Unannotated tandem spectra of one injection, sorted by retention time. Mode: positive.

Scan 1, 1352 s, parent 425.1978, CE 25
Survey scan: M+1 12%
{"productMz": [88.1127,220.9353,90.9772,102.1283],
 "relInt": [999,464,398,356]}

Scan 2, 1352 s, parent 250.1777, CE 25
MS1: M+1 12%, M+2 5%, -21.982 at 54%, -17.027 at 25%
{"productMz": [250.1778,241.9873],
 "relInt": [999,164]}

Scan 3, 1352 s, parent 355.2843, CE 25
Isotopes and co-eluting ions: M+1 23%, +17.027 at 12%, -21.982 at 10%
{"productMz": [355.2822,100.9057,324.9487,325.9406,185.8316],
 "relInt": [999,273,261,245,242]}

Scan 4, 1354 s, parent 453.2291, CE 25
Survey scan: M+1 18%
{"productMz": [102.1283,316.8681,170.1142,259.2416],
 "relInt": [999,40,34,29]}

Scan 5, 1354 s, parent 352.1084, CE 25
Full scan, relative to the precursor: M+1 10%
{"productMz": [102.1282,104.9317,85.9941,77.8903],
 "relInt": [999,27,24,22]}

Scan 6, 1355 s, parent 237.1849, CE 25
{"productMz": [237.1847,109.1022],
 "relInt": [999,460]}

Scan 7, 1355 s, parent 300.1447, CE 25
{"productMz": [300.1442,191.1740,196.8635,293.0179],
 "relInt": [999,79,76,74]}

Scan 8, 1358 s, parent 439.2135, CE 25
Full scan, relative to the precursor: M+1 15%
{"productMz": [102.1283,88.1127,97.4805,217.6262,89.8547,177.8438],
 "relInt": [999,408,90,64,53,48]}

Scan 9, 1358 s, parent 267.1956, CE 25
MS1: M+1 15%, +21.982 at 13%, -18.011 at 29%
{"productMz": [267.1949,249.1859,95.0862,164.9304,110.9308],
 "relInt": [999,716,471,454,379]}

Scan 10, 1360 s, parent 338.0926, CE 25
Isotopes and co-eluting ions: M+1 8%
{"productMz": [88.1127,331.8613,194.9910],
 "relInt": [999,88,82]}

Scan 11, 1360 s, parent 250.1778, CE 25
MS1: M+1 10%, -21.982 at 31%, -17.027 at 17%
{"productMz": [250.1784,241.9877,178.1523,142.1587],
 "relInt": [999,100,82,66]}

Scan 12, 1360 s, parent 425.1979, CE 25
{"productMz": [220.9344,88.1127,288.9220,90.9772,102.1285,174.9824,314.3126,152.9223],
 "relInt": [999,999,606,452,425,333,314,304]}

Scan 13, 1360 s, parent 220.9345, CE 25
{"productMz": [90.9773,123.0822],
 "relInt": [999,78]}

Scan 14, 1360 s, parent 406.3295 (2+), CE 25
{"productMz": [406.3299,97.4836,360.3232,202.7465,393.3167,204.9294,500.5104,200.7854,371.6337,403.4488,166.7185,97.4142,260.2654,116.7663],
 "relInt": [999,714,464,244,215,213,204,202,201,201,199,197,196,192]}

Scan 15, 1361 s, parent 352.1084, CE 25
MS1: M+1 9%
{"productMz": [102.1282,85.0214,265.9001,135.0369],
 "relInt": [999,27,25,25]}

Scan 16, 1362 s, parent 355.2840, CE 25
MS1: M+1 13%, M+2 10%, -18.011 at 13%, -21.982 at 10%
{"productMz": [355.2823,97.4844,331.9221,203.6364,81.9558,94.7607,177.2829,103.4103,164.5590],
 "relInt": [999,327,260,237,222,218,214,205,203]}

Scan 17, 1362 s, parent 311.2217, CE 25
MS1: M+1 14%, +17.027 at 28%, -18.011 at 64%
{"productMz": [266.2422,95.0857,231.9197,184.9964],
 "relInt": [999,933,789,757]}

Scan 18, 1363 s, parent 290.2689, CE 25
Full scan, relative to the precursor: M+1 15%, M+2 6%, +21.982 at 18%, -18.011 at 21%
{"productMz": [290.2685,242.2480,90.9771,224.0109,175.0213],
 "relInt": [999,97,86,63,57]}

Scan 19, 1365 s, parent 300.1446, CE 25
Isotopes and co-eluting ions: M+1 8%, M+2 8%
{"productMz": [300.1449,97.4793,97.4854,183.4084,94.5245,228.1980,102.5979,221.7996],
 "relInt": [999,123,90,58,56,54,54,53]}

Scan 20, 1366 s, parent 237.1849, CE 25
{"productMz": [237.1837,219.2093,93.0705,126.0325,97.0658],
 "relInt": [999,543,531,452,449]}

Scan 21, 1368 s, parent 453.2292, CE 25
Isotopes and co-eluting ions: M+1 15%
{"productMz": [102.1282,316.8692,208.0237,436.5104],
 "relInt": [999,34,29,24]}

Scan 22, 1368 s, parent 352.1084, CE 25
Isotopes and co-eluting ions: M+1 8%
{"productMz": [102.1282,97.4819,109.7281,259.6772,116.7612,191.3406,137.3143,83.6827],
 "relInt": [999,41,31,29,29,29,28,26]}

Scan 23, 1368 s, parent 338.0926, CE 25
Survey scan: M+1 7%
{"productMz": [88.1127,148.8335,290.1487],
 "relInt": [999,67,62]}

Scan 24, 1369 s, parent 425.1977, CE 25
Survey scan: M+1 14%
{"productMz": [88.1127,90.9772,220.9347,102.1281,288.9230,259.1983,200.1564,111.1082,80.0701],
 "relInt": [999,824,795,547,504,303,278,269,253]}

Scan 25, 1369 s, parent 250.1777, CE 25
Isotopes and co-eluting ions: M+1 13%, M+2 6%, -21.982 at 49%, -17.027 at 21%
{"productMz": [250.1786,241.9868,83.1185,113.9591],
 "relInt": [999,161,84,84]}

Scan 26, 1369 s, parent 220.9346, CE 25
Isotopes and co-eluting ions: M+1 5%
{"productMz": [90.9772,203.1447],
 "relInt": [999,80]}

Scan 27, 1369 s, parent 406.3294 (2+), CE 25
{"productMz": [406.3289,360.3250,97.4847,116.5892,97.4797,125.6576,176.0584,110.7526,147.3188],
 "relInt": [999,739,474,288,268,246,241,235,234]}

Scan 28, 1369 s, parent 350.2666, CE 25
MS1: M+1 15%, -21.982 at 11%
{"productMz": [304.2608,350.2660,90.9774,340.5798],
 "relInt": [999,960,717,368]}

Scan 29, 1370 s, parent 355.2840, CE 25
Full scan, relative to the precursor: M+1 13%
{"productMz": [355.2827,332.9190,81.0704,265.2629,123.1180,237.7929,129.1084,158.9581],
 "relInt": [999,564,440,438,386,351,343,322]}

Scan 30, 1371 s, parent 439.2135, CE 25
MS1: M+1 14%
{"productMz": [102.1283,88.1126,110.9900,121.8770],
 "relInt": [999,409,70,67]}

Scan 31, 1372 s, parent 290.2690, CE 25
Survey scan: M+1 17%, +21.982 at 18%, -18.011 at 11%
{"productMz": [290.2686,242.2455,90.9773,122.0821],
 "relInt": [999,113,93,56]}

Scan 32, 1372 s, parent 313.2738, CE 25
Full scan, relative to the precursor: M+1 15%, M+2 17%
{"productMz": [97.4820,313.2719,190.4855,269.4802,174.9532,116.0441],
 "relInt": [999,759,622,564,510,502]}

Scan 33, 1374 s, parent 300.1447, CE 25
{"productMz": [300.1443,250.3707,95.8794,97.4843,98.3655,255.5519],
 "relInt": [999,59,57,55,53,52]}

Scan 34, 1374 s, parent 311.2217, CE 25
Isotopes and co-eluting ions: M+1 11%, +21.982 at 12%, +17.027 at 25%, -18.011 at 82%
{"productMz": [100.3943,135.8366,91.8345],
 "relInt": [999,921,908]}

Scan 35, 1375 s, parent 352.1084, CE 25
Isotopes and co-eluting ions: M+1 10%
{"productMz": [102.1283,97.4845,286.0345,156.5875,170.6763,208.4544],
 "relInt": [999,41,32,32,29,27]}

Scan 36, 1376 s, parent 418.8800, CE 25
{"productMz": [90.9772,97.4843,133.2668,249.5964,83.8799,137.2255,183.0202],
 "relInt": [999,847,572,540,517,494,464]}

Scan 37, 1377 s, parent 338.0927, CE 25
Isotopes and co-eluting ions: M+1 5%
{"productMz": [88.1127,221.2577,209.9144,297.2323],
 "relInt": [999,159,143,139]}

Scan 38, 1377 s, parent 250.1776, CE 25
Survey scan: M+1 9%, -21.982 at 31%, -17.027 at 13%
{"productMz": [250.1783,241.9881,124.0162,95.8953,151.0968,89.0259],
 "relInt": [999,149,83,77,73,72]}

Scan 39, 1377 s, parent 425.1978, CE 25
{"productMz": [88.1128,102.1281,90.9772,220.9362,288.9227,253.1264,174.8917,118.1216],
 "relInt": [999,697,661,575,359,330,277,256]}

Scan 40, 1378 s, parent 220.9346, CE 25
{"productMz": [90.9774,107.0856,186.9639],
 "relInt": [999,82,75]}

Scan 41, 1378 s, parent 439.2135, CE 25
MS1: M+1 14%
{"productMz": [102.1282,88.1127,313.9652,77.8963],
 "relInt": [999,548,71,70]}

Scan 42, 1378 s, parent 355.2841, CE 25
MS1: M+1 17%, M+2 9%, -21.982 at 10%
{"productMz": [355.2836,125.1067,95.0859,110.0641],
 "relInt": [999,367,353,351]}

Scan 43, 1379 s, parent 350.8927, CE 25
{"productMz": [90.9772,97.4798,97.4855,80.2030,198.3260,164.4657,126.9227],
 "relInt": [999,564,462,260,234,234,204]}

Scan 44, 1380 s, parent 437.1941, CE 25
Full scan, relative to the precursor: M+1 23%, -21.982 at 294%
{"productMz": [437.1917,97.4814,110.2445,216.5597,151.9902,107.3109,89.1128],
 "relInt": [999,197,106,102,100,91,88]}

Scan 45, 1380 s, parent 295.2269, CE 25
{"productMz": [266.8924,295.2260,164.9207,277.2175,81.0708,90.9775,234.9199],
 "relInt": [999,961,735,514,423,370,346]}

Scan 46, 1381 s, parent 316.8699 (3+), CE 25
{"productMz": [266.8932,580.3934,316.8691,248.8812,97.4830,82.5301,278.8927,94.7675,112.0741,531.6600,113.6833,121.8171,211.9719,134.6891],
 "relInt": [999,349,212,142,141,102,98,95,93,91,90,89,86,83]}

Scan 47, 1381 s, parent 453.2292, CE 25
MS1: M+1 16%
{"productMz": [102.1283,316.8708,349.8581,142.0683,81.9348,156.9664,124.9073],
 "relInt": [999,37,36,31,30,29,28]}

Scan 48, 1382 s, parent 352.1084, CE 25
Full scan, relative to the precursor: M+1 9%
{"productMz": [102.1283,332.3646,227.0779,109.8845],
 "relInt": [999,31,31,24]}

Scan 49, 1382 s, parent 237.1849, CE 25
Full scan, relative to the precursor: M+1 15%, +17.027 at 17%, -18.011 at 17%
{"productMz": [237.1841,219.1748,121.1015,93.0707,109.1023,101.0381],
 "relInt": [999,788,678,626,518,419]}

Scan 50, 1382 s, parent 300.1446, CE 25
{"productMz": [300.1445,97.4822,165.4012,152.6127,223.4632,108.3006,88.5174,236.2741,261.6578,80.9373,117.3993,84.8336],
 "relInt": [999,228,68,65,63,63,61,61,58,55,54,54]}

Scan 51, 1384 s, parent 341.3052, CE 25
{"productMz": [80.9484,95.0862,270.9053,133.8845,215.8691,93.1063,121.0006,300.7814],
 "relInt": [999,958,786,760,731,679,679,668]}

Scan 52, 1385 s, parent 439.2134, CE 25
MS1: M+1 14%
{"productMz": [102.1282,88.1127,97.4811,101.2758,315.7451,116.7887],
 "relInt": [999,343,114,70,67,64]}

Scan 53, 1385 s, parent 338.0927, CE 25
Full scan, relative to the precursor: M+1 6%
{"productMz": [88.1127,81.0706,303.3043,290.7685],
 "relInt": [999,96,90,75]}

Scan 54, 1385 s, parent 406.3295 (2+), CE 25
{"productMz": [406.3308,360.3235,97.4836,439.8310,99.0446,225.2557,500.1428,197.3704,299.3336,106.8055,122.2048,114.5914,159.4654],
 "relInt": [999,907,234,151,138,137,136,129,128,122,122,118,112]}

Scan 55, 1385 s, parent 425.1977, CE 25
{"productMz": [90.9773,88.1126,220.9347,288.9235,172.8580,86.0443,97.8963,124.9154],
 "relInt": [999,921,917,470,388,371,306,304]}

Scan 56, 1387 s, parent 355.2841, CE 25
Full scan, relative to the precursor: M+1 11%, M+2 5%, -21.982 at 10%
{"productMz": [355.2820,97.4828,163.7010,199.5642,93.8721,237.3565,87.4591,129.3209,108.6541],
 "relInt": [999,432,232,225,221,212,206,196,194]}

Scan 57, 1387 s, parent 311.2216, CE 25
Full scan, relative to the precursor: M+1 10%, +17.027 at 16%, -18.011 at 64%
{"productMz": [97.4835,168.9325],
 "relInt": [999,622]}

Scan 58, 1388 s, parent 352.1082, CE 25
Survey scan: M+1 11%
{"productMz": [102.1283,97.4844,97.4792,118.8041,189.0815,111.4524],
 "relInt": [999,47,35,26,26,26]}

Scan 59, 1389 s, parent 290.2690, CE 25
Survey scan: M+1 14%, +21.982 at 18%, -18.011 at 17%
{"productMz": [290.2685,242.2478,78.9915,271.2310,90.9776,237.1106,91.9179],
 "relInt": [999,136,68,62,51,51,48]}

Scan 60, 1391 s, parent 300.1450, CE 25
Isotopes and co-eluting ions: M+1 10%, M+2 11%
{"productMz": [300.1450,244.1284,259.2343,114.0341],
 "relInt": [999,48,47,45]}

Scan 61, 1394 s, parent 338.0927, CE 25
{"productMz": [88.1128,95.0861,303.3060,173.0183],
 "relInt": [999,328,195,185]}

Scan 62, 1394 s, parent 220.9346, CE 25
{"productMz": [90.9773,97.4835,147.4793,96.2569,75.6246,133.2117,93.7934,80.5624],
 "relInt": [999,109,70,59,55,55,54,50]}

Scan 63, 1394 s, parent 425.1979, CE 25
{"productMz": [88.1128,220.9344,288.9225,153.1343],
 "relInt": [999,621,463,370]}

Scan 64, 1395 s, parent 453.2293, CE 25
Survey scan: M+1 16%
{"productMz": [102.1283,316.8711,402.9702,142.9315,110.9210,361.7902],
 "relInt": [999,45,32,30,27,27]}

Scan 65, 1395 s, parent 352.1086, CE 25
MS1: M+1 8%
{"productMz": [102.1282,310.1324,77.9117],
 "relInt": [999,29,21]}

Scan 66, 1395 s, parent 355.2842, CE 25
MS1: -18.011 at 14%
{"productMz": [355.2834,332.9191,138.1347,281.2148],
 "relInt": [999,378,297,239]}

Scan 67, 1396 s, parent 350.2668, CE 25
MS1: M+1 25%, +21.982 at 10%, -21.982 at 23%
{"productMz": [350.2649,304.2617,90.9771,93.8759],
 "relInt": [999,783,719,302]}

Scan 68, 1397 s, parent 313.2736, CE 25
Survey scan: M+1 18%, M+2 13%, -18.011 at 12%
{"productMz": [97.4813,186.9122,313.2722,139.7528,76.2716],
 "relInt": [999,955,782,544,524]}

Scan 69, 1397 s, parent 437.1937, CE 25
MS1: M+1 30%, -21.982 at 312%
{"productMz": [437.1928,301.3295,256.1261,175.1835,87.9719,202.9072],
 "relInt": [999,75,73,67,65,63]}

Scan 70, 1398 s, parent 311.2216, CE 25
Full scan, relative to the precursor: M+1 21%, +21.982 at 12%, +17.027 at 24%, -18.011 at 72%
{"productMz": [97.4800,275.1988,108.5132,261.8092,179.3201],
 "relInt": [999,929,834,813,746]}

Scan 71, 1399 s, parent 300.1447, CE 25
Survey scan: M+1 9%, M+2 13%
{"productMz": [300.1455,97.4842,97.4785,252.7289],
 "relInt": [999,126,74,53]}

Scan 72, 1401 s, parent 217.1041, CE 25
{"productMz": [217.1050,80.9485,90.9774,192.7920,207.9391,94.8856],
 "relInt": [999,270,100,83,78,77]}

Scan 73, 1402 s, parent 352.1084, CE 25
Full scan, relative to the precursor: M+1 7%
{"productMz": [102.1282,97.4804,297.6957,198.3836,235.3568,145.7139,140.7450,215.7053,93.2487,173.3167,236.3674,243.6447],
 "relInt": [999,110,65,65,55,53,52,52,52,51,50,49]}

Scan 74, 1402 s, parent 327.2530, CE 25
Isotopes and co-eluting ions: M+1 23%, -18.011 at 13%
{"productMz": [327.2523,81.0703,95.0861,127.1123,89.0603,271.2275,104.9921,123.1171,75.0810],
 "relInt": [999,433,395,302,282,266,249,246,222]}

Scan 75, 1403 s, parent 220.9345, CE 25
{"productMz": [90.9773,97.4850,107.9889,155.0205,165.7365],
 "relInt": [999,109,97,95,91]}

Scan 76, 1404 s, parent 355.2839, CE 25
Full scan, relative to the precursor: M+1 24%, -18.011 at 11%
{"productMz": [355.2819,332.9186,104.0959,275.8311,302.9461,294.0008,81.0707,178.9657,178.9287],
 "relInt": [999,388,288,249,249,242,231,227,219]}

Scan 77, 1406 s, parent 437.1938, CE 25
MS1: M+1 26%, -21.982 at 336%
{"productMz": [437.1926,240.2933,280.3525,277.7033,124.9009,170.0295],
 "relInt": [999,79,74,73,72,72]}

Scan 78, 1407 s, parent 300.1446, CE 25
{"productMz": [300.1454,167.0577,108.9449,102.8927,138.0985],
 "relInt": [999,63,59,58,58]}

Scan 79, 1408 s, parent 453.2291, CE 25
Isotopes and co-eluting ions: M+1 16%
{"productMz": [102.1282,316.8689,97.4829,176.2622,139.3654],
 "relInt": [999,53,48,28,27]}

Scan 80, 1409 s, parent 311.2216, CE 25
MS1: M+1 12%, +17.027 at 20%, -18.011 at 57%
{"productMz": [97.4813,131.2982,122.8262,80.3604,154.5096,174.2725],
 "relInt": [999,691,658,645,613,611]}

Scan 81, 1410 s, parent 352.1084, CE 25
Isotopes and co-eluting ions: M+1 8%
{"productMz": [102.1283,174.2100,281.2595],
 "relInt": [999,36,33]}

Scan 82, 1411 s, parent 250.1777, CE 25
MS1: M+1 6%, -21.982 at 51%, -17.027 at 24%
{"productMz": [250.1780,241.9874,164.9303,93.9146],
 "relInt": [999,116,104,68]}

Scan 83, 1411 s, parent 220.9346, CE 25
{"productMz": [90.9772,97.4824,216.0296,158.5219],
 "relInt": [999,132,79,71]}

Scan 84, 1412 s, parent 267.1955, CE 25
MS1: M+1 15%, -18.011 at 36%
{"productMz": [267.1949,164.9311,249.1852,109.1017,123.0812,253.2704,184.0065,95.0861,99.9189,168.1893,85.9849,174.0916],
 "relInt": [999,506,499,437,427,374,371,355,335,314,309,299]}

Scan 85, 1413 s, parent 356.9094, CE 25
{"productMz": [220.9347,79.8991,107.0679],
 "relInt": [999,533,445]}

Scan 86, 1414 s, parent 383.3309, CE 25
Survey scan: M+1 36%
{"productMz": [383.3300,103.0107,150.8207,334.0712,112.9719],
 "relInt": [999,75,72,70,67]}

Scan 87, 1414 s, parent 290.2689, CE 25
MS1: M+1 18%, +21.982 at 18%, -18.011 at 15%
{"productMz": [290.2684,242.2471,90.9775,122.0819,266.8933,99.1158,84.9412],
 "relInt": [999,125,102,60,56,56,52]}

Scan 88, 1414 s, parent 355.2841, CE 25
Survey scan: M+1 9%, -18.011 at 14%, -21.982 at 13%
{"productMz": [355.2824,97.4831,136.7585,90.5582,197.8554,224.3341,344.5675,114.1497,147.3750,80.5760],
 "relInt": [999,593,343,331,329,325,317,302,294,278]}

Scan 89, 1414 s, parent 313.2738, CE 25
{"productMz": [313.2716,185.7981,146.9937,195.9174],
 "relInt": [999,744,702,689]}

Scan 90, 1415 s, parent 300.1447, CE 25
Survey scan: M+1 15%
{"productMz": [300.1450,97.4817,116.3962,79.0878],
 "relInt": [999,106,53,52]}

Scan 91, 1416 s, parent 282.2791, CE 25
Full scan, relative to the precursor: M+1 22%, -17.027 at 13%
{"productMz": [282.2778,83.0866,87.0171,180.8851],
 "relInt": [999,263,232,206]}

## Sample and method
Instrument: Thermo Q Exactive Orbitrap
Method: positive ion mode
Run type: pooled QC
Sample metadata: chromatography: Reversed phase; ACQUITY UPLC CSH C18 (150 x 2.1mm,1.7um); sample source: Renal cancer cells (RCC4) Factor Value[Ion; material: Renal cancer cells (RCC4)
Data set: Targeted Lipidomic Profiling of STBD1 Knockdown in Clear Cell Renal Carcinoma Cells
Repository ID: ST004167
